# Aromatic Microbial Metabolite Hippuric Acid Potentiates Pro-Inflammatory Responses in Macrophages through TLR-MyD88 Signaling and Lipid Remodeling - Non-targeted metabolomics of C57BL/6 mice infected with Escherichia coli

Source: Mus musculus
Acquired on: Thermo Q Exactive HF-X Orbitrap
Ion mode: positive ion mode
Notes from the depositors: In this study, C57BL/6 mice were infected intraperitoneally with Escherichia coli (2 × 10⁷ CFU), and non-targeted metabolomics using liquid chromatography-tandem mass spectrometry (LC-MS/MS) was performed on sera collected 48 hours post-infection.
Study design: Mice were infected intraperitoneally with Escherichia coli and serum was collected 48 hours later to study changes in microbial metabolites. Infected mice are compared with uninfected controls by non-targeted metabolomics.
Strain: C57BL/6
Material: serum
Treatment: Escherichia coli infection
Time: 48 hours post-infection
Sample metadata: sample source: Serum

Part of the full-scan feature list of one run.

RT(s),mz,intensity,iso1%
319,190.087,6.2e5,-
319,301.140,4.3e5,-
319,85.126,3.8e5,-
320,107.050,3.4e6,-
320,166.084,3.1e6,-
320,59.061,1.9e6,-
320,168.093,1.4e6,-
320,207.113,8.2e5,-
320,313.176,5.4e5,-
320,246.134,4.9e5,-
320,120.078,4.5e5,-
320,166.099,4.3e5,-
320,120.088,2.8e5,-
321,114.092,5.1e6,-
321,145.085,2.8e5,-
322,149.060,2.9e6,8
322,128.102,1.3e6,-
322,104.058,1.2e6,-
322,166.074,1.0e6,-
322,105.070,4.5e5,-
322,175.117,3.2e5,-
322,119.073,2.9e5,-
322,229.144,2.8e5,-
323,131.050,3.4e6,10
323,166.083,3.0e6,-
323,166.104,8.6e5,-
323,188.069,7.9e5,-
323,212.090,5.9e5,-
323,166.076,4.2e5,-
323,158.090,3.0e5,-
325,144.081,1.9e6,-
325,377.175,9.8e5,-
325,152.100,7.6e5,-
325,121.078,6.6e5,-
325,213.093,3.0e5,-
325,244.064,2.7e5,-
326,88.076,4.0e6,-
326,175.111,4.0e6,-
326,107.050,3.4e6,8
326,118.066,3.4e6,11
